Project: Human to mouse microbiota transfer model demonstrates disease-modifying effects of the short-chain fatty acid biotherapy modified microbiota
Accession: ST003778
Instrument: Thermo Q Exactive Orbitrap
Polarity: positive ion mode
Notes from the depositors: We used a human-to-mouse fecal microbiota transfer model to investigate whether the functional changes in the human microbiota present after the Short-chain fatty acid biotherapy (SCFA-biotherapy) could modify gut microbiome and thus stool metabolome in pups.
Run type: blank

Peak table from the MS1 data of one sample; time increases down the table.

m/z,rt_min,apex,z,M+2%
172.0977,12.75,9.4e4,-,-
128.9732,12.77,2.2e5,-,-
226.9052,12.77,2.2e5,-,-
1030.7776,12.77,2.0e5,-,-
293.9100,12.77,1.1e5,-,-
140.0345,12.77,1.0e5,-,-
801.8151,12.77,1.0e5,-,-
174.1132,12.77,9.3e4,-,-
294.9067,12.77,9.3e4,-,-
168.0883,12.78,1.8e5,-,-
105.0425,12.78,1.4e5,-,-
456.3527,12.78,1.4e5,-,-
979.7674,12.78,1.4e5,-,-
120.1021,12.78,1.2e5,-,-
147.9983,12.78,1.1e5,-,-
210.1495,12.78,1.0e5,-,-
222.1362,12.78,9.7e4,-,-
293.2348,12.78,9.6e4,-,-
365.2070,12.80,1.3e5,-,-
275.1735,12.80,1.3e5,-,-
238.1444,12.80,8.7e4,-,-
404.2342,12.80,8.3e4,-,-
200.0926,12.80,8.0e4,-,-
414.8508,12.80,7.9e4,-,-
862.8121,12.81,1.6e5,-,-
233.9155,12.81,1.3e5,-,-
352.8764,12.81,1.2e5,-,-
166.1079,12.81,1.2e5,-,-
181.1343,12.81,1.1e5,-,-
246.1339,12.81,1.1e5,-,-
434.1900,12.81,9.2e4,-,-
170.9508,12.81,8.5e4,-,-
717.3326,12.81,8.2e4,-,-
1052.7590,12.83,2.5e5,-,-
121.9734,12.83,1.5e5,-,-
246.0974,12.83,1.1e5,-,-
228.9019,12.83,9.8e4,-,-
236.9227,12.83,9.3e4,-,-
379.2378,12.83,9.3e4,-,-
212.0126,12.83,8.9e4,-,-
342.2657,12.84,1.6e5,-,-
210.1367,12.84,9.8e4,-,-
90.0551,12.84,8.3e4,-,-
204.1237,12.84,8.0e4,-,-
122.9700,12.86,1.8e5,-,-
234.1847,12.86,1.3e5,-,-
186.9127,12.86,1.2e5,-,-
546.7957,12.87,1.4e5,-,-
170.1294,12.87,1.2e5,-,-
242.1869,12.87,1.1e5,-,-
1114.7577,12.89,1.4e5,-,-
297.1447,12.89,1.3e5,-,-
198.1859,12.89,9.0e4,-,-
212.0682,12.91,2.0e5,-,-
698.7906,12.91,1.5e5,-,-
340.2040,12.91,1.4e5,-,-
123.0073,12.91,1.4e5,-,-
306.1681,12.91,1.1e5,-,-
224.1758,12.91,1.0e5,-,-
128.9172,12.91,9.9e4,-,-
148.0396,12.91,9.4e4,-,-
675.3402,12.91,8.8e4,-,-
705.8395,12.92,2.0e5,-,-
317.1725,12.92,1.7e5,-,-
165.0551,12.92,1.6e5,-,-
614.8085,12.92,1.5e5,-,-
579.8658,12.92,1.5e5,-,-
559.8566,12.92,1.3e5,-,-
300.7066,12.92,1.2e5,-,-
128.9923,12.92,1.2e5,-,-
472.3783,12.92,1.2e5,-,-
354.2398,12.92,1.1e5,-,-
235.1183,12.92,1.1e5,-,-
150.0271,12.92,8.1e4,-,-
685.8296,12.94,2.5e5,-,-
727.8198,12.94,2.0e5,-,-
358.8956,12.94,1.9e5,-,-
937.7773,12.94,1.5e5,-,-
288.1084,12.94,1.3e5,-,-
174.1606,12.94,1.2e5,-,-
171.1209,12.94,9.8e4,-,-
172.1702,12.94,8.6e4,-,-
360.1829,12.94,8.5e4,-,-
215.1759,12.94,8.3e4,-,-
280.1649,12.94,8.1e4,-,-
340.1810,12.95,2.2e5,-,-
340.3279,12.95,1.9e5,-,-
747.8311,12.95,1.7e5,-,-
1063.7473,12.95,1.7e5,-,-
169.9500,12.95,1.4e5,-,-
679.4519,12.95,1.1e5,-,-
373.2586,12.95,1.1e5,-,-
183.0654,12.95,1.0e5,-,-
130.1230,12.95,9.3e4,-,-
362.0232,12.95,9.2e4,-,-
284.1981,12.95,8.5e4,-,-
643.8387,12.97,2.4e5,-,-
261.1100,12.97,1.7e5,-,-
239.1182,12.97,9.8e4,-,-
717.8324,12.97,9.7e4,-,-
454.3815,12.97,9.6e4,-,-
183.1023,12.97,9.3e4,-,-
203.9563,12.98,2.6e5,-,-
302.5656,12.98,1.7e5,-,-
105.0741,12.98,1.2e5,-,-
129.0662,12.98,1.2e5,-,-
172.1275,12.98,1.1e5,-,-
194.1092,12.98,9.3e4,-,-
136.9502,13.00,2.4e5,-,-
245.1504,13.00,1.2e5,-,-
210.1497,13.01,1.2e5,-,-
226.1193,13.01,1.1e5,-,-
202.0693,13.03,2.7e5,-,-
212.0623,13.03,2.3e5,-,-
372.2501,13.03,1.4e5,-,-
332.8695,13.03,1.2e5,-,-
398.2295,13.03,1.1e5,-,-
1021.7576,13.03,1.0e5,-,-
182.1544,13.03,8.0e4,-,-
294.8735,13.03,7.6e4,-,-
926.7864,13.05,2.0e5,-,-
486.8365,13.05,2.0e5,-,-
188.9421,13.05,1.9e5,-,-
396.2188,13.05,1.8e5,-,-
462.3502,13.05,1.7e5,-,-
990.7570,13.05,1.6e5,-,-
200.0927,13.05,1.1e5,-,-
229.1431,13.05,9.3e4,-,-
202.1190,13.05,9.2e4,-,-
147.1632,13.05,8.8e4,-,-
238.1809,13.05,8.0e4,-,-
128.9406,13.06,2.6e5,-,-
477.3321,13.06,1.4e5,-,-
1220.7228,13.06,1.3e5,-,-
621.3842,13.06,1.2e5,-,-
404.2343,13.06,1.1e5,-,-
120.0658,13.06,8.8e4,-,-
218.1032,13.06,7.5e4,-,-
612.8367,13.08,1.8e5,-,-
789.8216,13.08,1.2e5,-,-
143.0819,13.08,1.1e5,-,-
228.9343,13.08,9.6e4,-,-
140.0345,13.08,7.8e4,-,-
979.7666,13.09,1.3e5,-,-
342.1353,13.09,1.1e5,-,-
181.1344,13.09,1.1e5,-,-
1158.7190,13.09,1.0e5,-,-
238.1444,13.09,1.0e5,-,-
120.0810,13.09,9.8e4,-,-
274.8954,13.09,9.5e4,-,-
137.0460,13.11,9.7e4,-,-
703.5000,13.11,9.2e4,-,-
145.1338,13.11,7.7e4,-,-
212.1402,13.12,1.2e5,-,-
342.2658,13.12,1.1e5,-,-
224.1760,13.12,1.0e5,-,-
128.9159,13.12,1.0e5,-,-
216.1241,13.12,9.6e4,-,-
170.9509,13.12,8.2e4,-,-
464.3354,13.14,2.2e5,-,-
128.9731,13.14,1.8e5,-,-
124.0042,13.14,1.4e5,-,-
212.0539,13.14,9.5e4,-,-
250.1901,13.14,9.3e4,-,-
1074.7403,13.15,1.4e5,-,-
254.1251,13.15,1.4e5,-,-
352.7547,13.15,1.2e5,-,-
219.1425,13.15,1.2e5,-,-
1114.7582,13.15,1.1e5,-,-
191.1549,13.17,1.3e5,-,-
747.8317,13.17,1.2e5,-,-
149.1176,13.17,1.2e5,-,-
213.1602,13.17,9.1e4,-,-
184.1451,13.17,8.6e4,-,-
172.1701,13.17,8.2e4,-,-
212.0163,13.17,7.7e4,-,-
113.3349,13.17,7.7e4,-,-
144.0871,13.17,7.6e4,-,-
358.8959,13.19,1.2e5,-,-
873.8021,13.19,7.9e4,-,-
895.7873,13.20,1.3e5,-,-
230.1868,13.20,1.1e5,-,-
168.0770,13.20,9.5e4,-,-
286.2132,13.20,8.6e4,-,-
130.1343,13.20,8.2e4,-,-
244.1297,13.22,2.0e5,-,-
162.1115,13.22,1.7e5,-,-
86.0602,13.22,1.4e5,-,-
222.1240,13.22,1.2e5,-,-
780.8013,13.22,1.2e5,-,-
294.2189,13.22,1.1e5,-,-
140.0345,13.22,1.1e5,-,-
235.6897,13.22,1.0e5,-,-
147.0851,13.22,8.6e4,-,-
199.1098,13.22,8.0e4,-,-
212.0576,13.23,2.6e5,-,-
212.1399,13.23,1.9e5,-,-
789.8202,13.23,1.2e5,-,-
213.2078,13.23,1.1e5,-,-
360.1826,13.23,1.0e5,-,-
679.4517,13.23,1.0e5,-,-
665.8217,13.23,9.7e4,-,-
242.1867,13.23,8.1e4,-,-
213.1785,13.25,2.1e5,-,-
160.1084,13.25,9.6e4,-,-
203.1072,13.25,8.6e4,-,-
198.1860,13.25,7.8e4,-,-
227.1397,13.26,9.4e4,-,-
183.0655,13.26,9.2e4,-,-
195.1139,13.26,8.5e4,-,-
340.3275,13.28,2.4e5,-,-
212.0684,13.28,1.8e5,-,-
853.7934,13.28,1.4e5,-,-
172.0976,13.28,1.1e5,-,-
160.1813,13.28,1.1e5,-,-
336.2283,13.28,1.0e5,-,-
145.1147,13.28,9.6e4,-,-
398.8421,13.28,9.3e4,-,-
229.1661,13.28,8.9e4,-,-
173.1168,13.30,1.5e5,-,-
271.0608,13.30,1.0e5,-,-
208.1733,13.30,1.0e5,-,-
202.1192,13.30,1.0e5,-,-
766.8051,13.30,9.2e4,-,-
239.1180,13.30,9.1e4,-,-
472.3781,13.31,1.3e5,-,-
261.1218,13.31,1.1e5,-,-
100.0245,13.31,1.0e5,-,-
130.1029,13.31,1.0e5,-,-
343.1546,13.31,1.0e5,-,-
352.8765,13.31,9.2e4,-,-
413.8615,13.33,1.4e5,-,-
579.8659,13.33,1.3e5,-,-
413.7913,13.33,1.1e5,-,-
166.1080,13.33,1.1e5,-,-
173.0804,13.33,9.3e4,-,-
307.2135,13.33,9.2e4,-,-
612.8355,13.33,8.6e4,-,-
1010.7686,13.34,1.2e5,-,-
294.9066,13.34,1.1e5,-,-
116.1073,13.34,9.1e4,-,-
139.1233,13.36,1.1e5,-,-
196.1196,13.36,8.6e4,-,-
453.4100,13.37,1.4e5,-,-
157.1534,13.37,1.3e5,-,-
297.1448,13.37,1.2e5,-,-
293.1804,13.39,1.2e5,-,-
372.2502,13.39,1.2e5,-,-
414.8509,13.39,1.1e5,-,-
317.1727,13.39,1.0e5,-,-
228.9344,13.39,1.0e5,-,-
163.1335,13.39,8.7e4,-,-
115.1232,13.39,8.4e4,-,-
359.1827,13.39,8.3e4,-,-
200.0925,13.39,7.9e4,-,-
212.0615,13.40,2.5e5,-,-
373.2584,13.40,1.1e5,-,-
210.1366,13.40,8.4e4,-,-
142.1229,13.40,8.2e4,-,-
117.0662,13.40,8.2e4,-,-
937.7734,13.42,1.5e5,-,-
485.8257,13.42,1.2e5,-,-
146.1717,13.42,1.1e5,-,-
735.8059,13.42,1.0e5,-,-
559.8570,13.42,9.8e4,-,-
238.1443,13.42,9.8e4,-,-
140.0217,13.42,9.1e4,-,-
454.3815,13.42,9.0e4,-,-
143.1546,13.42,8.6e4,-,-
365.2068,13.42,7.5e4,-,-
212.0789,13.44,2.6e5,-,-
102.0664,13.44,1.5e5,-,-
246.1342,13.44,1.2e5,-,-
197.1293,13.44,1.2e5,-,-
147.1631,13.44,1.1e5,-,-
309.1574,13.44,1.1e5,-,-
189.1719,13.44,1.0e5,-,-
477.8412,13.44,9.6e4,-,-
211.1444,13.44,9.0e4,-,-
306.1671,13.44,8.4e4,-,-
705.8391,13.45,8.8e4,-,-
171.1019,13.45,8.7e4,-,-
493.2820,13.45,8.6e4,-,-
173.1293,13.45,7.7e4,-,-
212.1765,13.47,1.9e5,-,-
216.1241,13.47,1.1e5,-,-
213.2078,13.47,9.7e4,-,-
113.0711,13.48,1.2e5,-,-
342.2663,13.48,1.1e5,-,-
355.1884,13.50,2.0e5,-,-
180.1027,13.50,1.4e5,-,-
277.7315,13.50,1.1e5,-,-
118.0501,13.50,9.9e4,-,-
277.1666,13.51,1.2e5,-,-
228.9347,13.51,1.1e5,-,-
398.2293,13.51,9.9e4,-,-
212.1292,13.53,2.2e5,-,-
235.6893,13.53,1.2e5,-,-
343.1546,13.53,1.2e5,-,-
235.1183,13.53,1.1e5,-,-
90.0551,13.53,9.7e4,-,-
182.1543,13.53,8.6e4,-,-
1136.7363,13.55,1.4e5,-,-
187.1081,13.55,1.1e5,-,-
198.1860,13.55,9.5e4,-,-
444.8548,13.55,9.3e4,-,-
168.0695,13.56,2.2e5,-,-
449.1935,13.56,1.5e5,-,-
104.1072,13.56,1.2e5,-,-
145.1028,13.56,1.2e5,-,-
239.1182,13.56,1.1e5,-,-
242.1869,13.56,9.6e4,-,-
200.1150,13.56,9.5e4,-,-
117.0661,13.56,9.1e4,-,-
308.2184,13.56,7.6e4,-,-
340.1915,13.58,1.7e5,-,-
252.1450,13.58,1.7e5,-,-
227.1392,13.58,9.4e4,-,-
168.1250,13.59,1.4e5,-,-
413.7908,13.59,1.4e5,-,-
142.1230,13.59,1.0e5,-,-
226.1196,13.59,1.0e5,-,-
212.0159,13.59,9.4e4,-,-
129.1025,13.59,8.3e4,-,-
640.8304,13.59,7.7e4,-,-
122.9701,13.61,1.2e5,-,-
235.9128,13.61,9.1e4,-,-
168.0881,13.61,8.3e4,-,-
308.1350,13.61,8.3e4,-,-
137.0601,13.62,1.9e5,-,-
105.9539,13.62,1.2e5,-,-
252.1085,13.62,9.3e4,-,-
100.1124,13.64,2.3e5,-,-
234.1850,13.64,1.3e5,-,-
129.0661,13.64,1.3e5,-,-
663.8484,13.64,1.0e5,-,-
120.1022,13.64,1.0e5,-,-
105.0425,13.64,1.0e5,-,-
181.1089,13.64,1.0e5,-,-
256.1179,13.64,8.2e4,-,-
379.2373,13.64,7.9e4,-,-
200.1763,13.65,1.7e5,-,-
418.8478,13.65,1.2e5,-,-
181.1342,13.65,1.0e5,-,-
189.1719,13.65,8.9e4,-,-
149.1175,13.65,8.0e4,-,-
340.3029,13.67,2.2e5,-,-
277.7314,13.67,1.1e5,-,-
906.7738,13.67,1.0e5,-,-
313.1762,13.67,9.7e4,-,-
125.0713,13.67,9.1e4,-,-
261.1101,13.67,8.5e4,-,-
209.1392,13.67,8.0e4,-,-
166.9755,13.67,7.7e4,-,-
466.8450,13.69,1.1e5,-,-
216.1712,13.69,7.7e4,-,-
246.1343,13.70,1.1e5,-,-
216.1239,13.70,9.1e4,-,-
122.0813,13.70,8.1e4,-,-
332.8695,13.70,7.5e4,-,-
228.1233,13.72,1.7e5,-,-
146.1062,13.72,1.2e5,-,-
105.0741,13.72,1.1e5,-,-
140.0345,13.73,1.3e5,-,-
168.0771,13.73,1.0e5,-,-
114.0664,13.73,9.2e4,-,-
240.1327,13.73,7.6e4,-,-
213.2077,13.75,1.1e5,-,-
434.1904,13.75,1.0e5,-,-
184.1452,13.75,9.6e4,-,-
294.8733,13.75,9.0e4,-,-
158.1181,13.75,8.8e4,-,-
228.9345,13.75,7.7e4,-,-
222.1360,13.76,2.4e5,-,-
398.8731,13.76,1.9e5,-,-
230.1868,13.76,1.5e5,-,-
233.9155,13.76,1.1e5,-,-
372.2504,13.76,1.0e5,-,-
183.0657,13.76,8.2e4,-,-
212.0620,13.78,2.0e5,-,-
255.2184,13.78,1.9e5,-,-
570.8076,13.78,1.2e5,-,-
187.1448,13.78,9.6e4,-,-
206.1029,13.78,8.2e4,-,-
152.0710,13.80,2.6e5,-,-
480.8216,13.80,1.6e5,-,-
340.1909,13.80,1.5e5,-,-
302.5653,13.80,1.5e5,-,-
113.0712,13.80,1.5e5,-,-
676.8082,13.80,1.3e5,-,-
208.1724,13.80,1.1e5,-,-
146.0929,13.80,9.9e4,-,-
244.1914,13.80,9.0e4,-,-
256.1655,13.80,8.9e4,-,-
272.1122,13.80,8.6e4,-,-
226.1303,13.81,1.6e5,-,-
679.5725,13.81,1.1e5,-,-
465.1866,13.81,1.1e5,-,-
212.0335,13.81,9.5e4,-,-
215.1758,13.81,9.1e4,-,-
